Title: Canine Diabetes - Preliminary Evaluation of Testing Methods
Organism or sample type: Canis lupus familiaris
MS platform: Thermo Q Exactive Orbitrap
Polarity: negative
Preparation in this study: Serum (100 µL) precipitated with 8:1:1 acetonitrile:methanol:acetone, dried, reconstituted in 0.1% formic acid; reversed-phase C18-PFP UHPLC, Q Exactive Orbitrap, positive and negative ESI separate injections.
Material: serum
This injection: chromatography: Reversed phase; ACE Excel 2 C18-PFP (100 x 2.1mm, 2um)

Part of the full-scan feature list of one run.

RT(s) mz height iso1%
878 636.3493 6.9e5 -
878 213.0152 1.1e5 -
878 196.0250 8.8e4 -
878 558.3334 6.7e5 -
878 508.3356 3.3e5 -
878 560.3306 2.4e5 -
878 716.2921 1.2e5 32
878 203.9393 1.7e5 7
879 509.3362 1.2e5 27
879 637.3529 2.2e5 25
880 163.0625 1.9e5 -
880 191.0574 8.6e4 -
880 159.0674 8.5e4 -
881 161.0457 1.3e5 -
881 466.3299 1.1e5 24
882 99.9254 2.9e5 -
883 91.0297 1.0e5 -
883 299.2590 1.1e5 19
883 117.0598 8.8e4 -
883 116.8937 1.1e5 -
884 594.3776 1.8e5 33
884 464.3145 3.6e5 27
885 109.0406 5.2e5 -
885 145.0518 4.0e5 8
885 110.0359 2.8e5 -
885 122.0360 2.2e5 -
885 132.0566 1.6e5 -
885 157.0518 1.6e5 -
885 148.0516 1.5e5 -
885 171.0675 1.0e5 -
885 149.0466 1.0e5 -
885 186.0784 8.9e4 -
885 150.0671 8.4e4 -
885 147.0674 8.3e4 -
888 99.9254 3.2e5 -
888 116.9616 1.4e5 -
889 832.6062 1.2e5 -
889 223.0277 9.1e4 -
889 165.0407 1.7e5 -
889 240.0594 1.2e5 -
889 98.9389 2.0e5 -
890 339.1995 1.2e5 31
892 804.5703 2.0e5 -
892 899.4939 1.8e5 -
893 856.6052 9.7e4 -
893 636.3918 1.1e5 40
894 898.4909 2.9e5 -
894 116.8949 1.5e5 -
895 854.5863 2.6e5 -
895 199.8508 9.6e4 -
895 99.9253 3.1e5 -
896 464.3143 1.2e5 -
896 116.7947 8.4e4 -
897 117.0607 1.1e5 -
897 99.9253 3.2e5 -
897 554.3826 8.7e4 -
898 816.5264 1.0e5 56
900 894.5481 1.4e5 -
901 104.0252 9.1e4 -
903 92.0250 3.8e5 -
903 136.0515 2.1e5 -
903 122.0360 2.0e5 -
903 124.0516 1.6e5 -
903 90.0093 1.3e5 -
903 107.0250 1.1e5 -
903 91.0297 1.1e5 -
903 104.0251 9.4e4 -
904 123.0564 9.0e4 -
905 99.9253 3.4e5 -
905 271.2277 1.7e5 20
905 92.0066 1.8e5 -
906 853.5795 5.9e5 -
906 874.4899 1.1e5 -
906 112.9986 1.1e5 -
908 99.9253 3.2e5 -
909 91.0297 1.0e5 -
909 90.0093 9.9e4 -
909 830.5886 1.6e5 -
910 116.9635 1.3e5 -
911 91.0297 1.1e5 -
912 92.0250 3.3e5 -
912 99.9254 3.3e5 -
912 117.0603 1.1e5 -
913 582.3773 1.3e5 38
916 91.0298 1.2e5 -
916 90.0093 8.8e4 -
917 92.0250 3.8e5 -
917 132.0566 1.6e5 -
917 148.0517 1.0e5 -
919 112.9986 1.0e5 -
919 171.0675 1.1e5 -
919 186.0784 8.4e4 -
919 369.2043 1.0e5 22
921 116.9635 1.4e5 -
921 117.0596 8.6e4 -
921 924.5066 1.3e5 66
923 112.9987 1.0e5 -
924 99.9254 3.4e5 -
924 109.0406 6.0e5 -
924 107.0441 3.3e5 -
924 132.0566 2.2e5 10
924 124.0516 2.1e5 -
924 148.0516 1.7e5 -
924 159.0674 1.3e5 -
924 123.0564 1.1e5 -
924 149.0466 1.1e5 -
924 147.0674 1.0e5 -
924 150.0672 1.0e5 -
924 138.0672 1.0e5 -
924 175.0625 9.0e4 -
924 155.0363 9.0e4 -
924 191.0573 8.6e4 -
924 134.0724 8.4e4 -
925 186.0784 9.7e4 -
926 117.0606 1.1e5 8
926 116.7946 8.8e4 -
926 220.1467 8.9e4 -
928 277.2170 1.1e5 24
930 116.9639 1.3e5 -
931 90.0093 1.7e5 -
932 99.9254 3.5e5 -
933 112.9987 9.5e4 -
934 149.0466 9.5e4 -
934 116.9616 1.7e5 -
934 145.0518 4.6e5 7
934 130.0410 4.2e5 7
934 131.0363 3.9e5 8
934 157.0518 2.4e5 -
934 122.0360 2.2e5 -
934 132.0566 2.1e5 -
934 163.0625 2.1e5 -
934 136.0515 2.1e5 -
934 118.0409 1.8e5 -
934 148.0516 1.7e5 -
934 134.0359 1.6e5 -
934 171.0674 1.5e5 -
934 121.0520 1.4e5 -
934 159.0675 1.1e5 -
934 107.0250 1.1e5 -
934 186.0784 9.5e4 -
934 147.0674 8.8e4 -
934 175.0624 8.3e4 -
935 214.8593 1.5e5 -
938 90.0093 1.4e5 -
938 104.0251 9.5e4 -
938 99.9253 3.6e5 -
938 120.0566 2.8e5 -
938 148.0516 1.5e5 -
938 159.0675 1.2e5 -
938 172.0628 9.6e4 -
938 147.0674 9.4e4 -
938 175.0624 9.4e4 -
938 198.0784 8.3e4 -
939 824.5444 1.3e5 -
939 90.0093 1.2e5 -
939 108.0202 1.1e5 -
940 117.0600 9.9e4 8
940 240.0593 1.2e5 -
940 581.1400 1.0e5 51
940 239.0594 6.5e5 -
940 313.0783 3.5e5 24
940 116.7950 9.3e4 -
941 98.9389 2.1e5 -
941 112.9986 1.0e5 -
942 99.9253 3.6e5 -
943 116.9635 1.4e5 -
944 395.2201 1.7e5 25
944 427.1580 1.7e5 35
945 155.8656 1.3e5 -
946 217.8537 3.0e5 -
947 107.0441 2.3e5 -
947 116.8949 1.6e5 -
947 157.0518 1.5e5 -
947 91.0298 1.3e5 -
947 90.0094 1.2e5 -
947 104.0252 1.1e5 -
947 143.0363 1.0e5 -
947 171.0675 8.9e4 -
947 131.0364 3.7e5 6
947 122.0360 2.0e5 -
947 148.0517 1.1e5 -
947 107.0250 8.7e4 -
947 108.0202 8.6e4 -
947 99.9254 3.9e5 -
947 327.1265 1.4e5 24
947 375.1320 1.5e5 21
947 118.9233 1.1e5 -
948 116.7951 9.4e4 -
948 117.0602 1.3e5 10
949 116.7985 8.8e4 -
949 112.9988 9.2e4 -
950 212.9107 1.3e5 -
950 116.8951 1.6e5 -
950 220.8489 1.6e5 -
950 174.8634 1.3e5 -
951 218.8532 4.3e5 -
951 90.0093 1.2e5 -
953 112.9987 8.9e4 -
954 185.9159 1.0e5 -
955 145.0518 6.3e5 7
955 107.0361 6.2e5 5
955 109.0406 5.6e5 7
955 131.0364 5.1e5 5
955 130.0410 4.7e5 5
955 120.0566 3.3e5 -
955 122.0360 3.0e5 -
955 136.0515 2.9e5 -
955 157.0518 2.7e5 8
955 163.0625 2.7e5 4
955 132.0566 2.7e5 -
955 118.0409 2.2e5 -
955 133.0519 2.1e5 -
955 148.0516 2.1e5 -
955 117.0203 2.1e5 -
955 134.0359 2.1e5 -
955 205.9661 2.1e5 -
955 121.0520 2.0e5 -
955 124.0516 1.7e5 -
955 107.0250 1.7e5 -
955 186.0784 1.5e5 -
955 159.0674 1.4e5 -
955 91.0297 1.4e5 -
955 171.0675 1.4e5 -
955 149.0466 1.3e5 -
955 147.0674 1.3e5 -
955 175.0624 1.3e5 -
955 172.0629 1.2e5 -
955 108.0202 1.2e5 -
955 90.0093 1.2e5 -
955 104.0251 1.0e5 -
955 123.0563 9.5e4 -
955 150.0671 9.5e4 -
955 198.0784 9.4e4 -
955 184.0629 9.3e4 -
955 155.0363 9.2e4 -
955 134.0724 8.6e4 -
955 118.9326 4.1e5 -
955 353.1422 1.3e5 -
955 401.1474 1.6e5 -
955 118.9233 1.1e5 -
955 112.9986 9.9e4 -
955 253.2171 9.5e4 -
956 99.9253 3.6e5 -
958 90.0094 8.9e4 -
958 451.1636 1.7e5 23
958 403.1582 3.0e5 37
958 371.2201 2.4e5 26
959 137.8918 2.6e5 -
959 194.9057 2.5e5 -
959 349.2382 9.3e4 26
959 132.9002 3.4e5 -
959 257.8455 1.1e5 -
960 153.8684 2.0e5 -
961 260.9160 1.7e5 -
962 90.0093 1.0e5 -
962 104.0252 8.4e4 -
962 117.0608 1.0e5 -
963 256.8462 4.6e5 -
963 286.8409 8.5e4 -
964 117.0608 8.6e4 -
965 90.0093 1.4e5 -
965 104.0252 9.4e4 -
965 92.0250 4.4e5 -
966 90.9331 1.1e5 -
967 107.0441 2.3e5 -
967 132.0566 2.1e5 -
967 148.0517 1.4e5 -
967 117.0602 8.9e4 -
967 329.2486 5.1e5 23
968 116.7955 9.0e4 -
968 140.9861 1.9e5 -
969 83.0246 6.0e5 3
969 90.0094 1.2e5 -
970 112.9987 9.2e4 -
970 99.9253 3.4e5 -
970 91.0298 1.3e5 -
971 99.9253 3.3e5 -
972 109.0406 5.0e5 -
972 130.0411 4.6e5 -
972 131.0364 3.9e5 -
972 120.0567 3.2e5 -
972 136.0515 2.8e5 -
972 132.0566 2.8e5 -
972 122.0361 2.7e5 -
972 163.0625 2.5e5 -
972 133.0520 2.3e5 -
972 157.0518 2.1e5 -
972 118.0409 2.1e5 -
972 121.0520 2.0e5 -
972 134.0359 2.0e5 -
972 148.0516 1.9e5 -
972 124.0516 1.7e5 -
972 159.0675 1.6e5 -
972 171.0674 1.5e5 -
972 186.0786 1.4e5 -
972 107.0250 1.3e5 -
972 147.0674 1.3e5 -
972 125.9000 1.2e5 -
972 108.0202 1.2e5 -
972 150.0671 1.1e5 -
972 123.0564 1.0e5 -
972 90.0093 9.9e4 -
972 144.0565 9.7e4 -
972 175.0624 9.4e4 -
972 138.0672 8.8e4 -
972 184.0628 8.6e4 -
972 198.0784 8.4e4 -
973 142.9290 3.9e5 -
973 162.9310 3.1e5 -
973 98.9389 3.0e5 -
973 102.9323 2.5e5 -
973 118.9235 2.3e5 -
973 116.9617 1.6e5 -
973 379.1579 6.5e5 33
973 427.1633 2.8e5 24
973 473.2824 1.4e5 32
973 252.9032 1.1e5 -
973 661.3984 8.6e4 38
973 161.9352 1.6e5 -
973 325.2381 1.2e5 24
973 146.9658 9.7e4 -
974 347.2203 1.1e5 22
974 116.8949 1.6e5 -
974 123.9020 2.0e5 -
974 149.0467 1.1e5 -
975 112.9985 9.7e4 -
976 117.0606 9.4e4 -
977 99.9254 3.2e5 -
978 605.4056 2.2e5 -
979 691.5030 1.1e5 -
979 606.4092 9.0e4 -
980 91.0297 1.2e5 -
981 99.9254 3.2e5 -
983 116.9637 1.2e5 -
983 117.0601 9.6e4 -
984 116.7950 8.8e4 -
985 99.9254 3.0e5 -
985 171.0674 8.3e4 -
986 205.9371 1.1e5 -
987 99.9253 2.9e5 -
987 104.0252 8.9e4 -
987 90.0093 8.3e4 -
989 90.0094 8.6e4 -
989 148.0516 1.3e5 -
989 159.0675 9.3e4 -
991 880.6002 9.2e4 -
991 878.5919 4.1e5 -
991 717.5193 8.3e4 -
993 856.6038 8.3e4 -
993 851.5637 2.0e5 -
994 203.9393 1.5e5 -
995 132.0566 1.5e5 -
997 879.5953 2.3e5 -
998 112.9988 9.6e4 -
998 148.9187 4.0e5 -
998 850.5605 3.8e5 -
998 116.9635 1.2e5 -
1001 655.1589 1.3e5 -
1001 313.0784 4.9e5 25
1001 656.1601 9.4e4 -
1002 112.9985 1.1e5 -
1002 117.0606 8.4e4 -
1002 855.5918 9.2e4 -
1004 99.9254 3.4e5 -
1004 840.5777 9.8e4 -
1007 112.9987 1.3e5 -
1007 116.9636 1.4e5 -
1007 99.9254 3.3e5 -
1008 900.5049 1.0e5 -
1008 89.0240 9.2e4 -
1008 90.9331 9.1e4 -
1009 838.5981 1.4e5 -
1009 112.9986 1.3e5 -
1009 104.9287 1.1e5 -
1009 148.9388 9.9e4 -
1010 99.9253 3.4e5 -
1010 92.0066 2.1e5 -
1010 171.8314 1.1e5 -
1011 169.8340 1.7e5 -
1012 116.8955 1.4e5 -
1012 99.9254 3.4e5 -
1012 176.8841 8.8e4 -
1012 182.9000 1.2e5 -
1013 141.9237 2.5e5 -
1013 875.4935 1.5e5 -
1013 121.9997 1.3e5 -
1013 248.9603 1.0e5 -
1014 167.8366 1.4e5 -
1014 149.9944 5.3e5 8
1014 870.5483 1.7e5 -
1014 194.9241 3.8e5 -
1014 174.8870 2.4e5 -
1015 136.8628 6.2e5 -
1015 829.5792 4.3e5 -
1015 138.8905 1.4e5 -
1016 102.9566 3.3e5 -
1016 830.5876 2.3e5 37
1016 119.9076 9.2e4 -
1016 138.8602 8.4e4 -
1017 89.0240 1.1e5 -
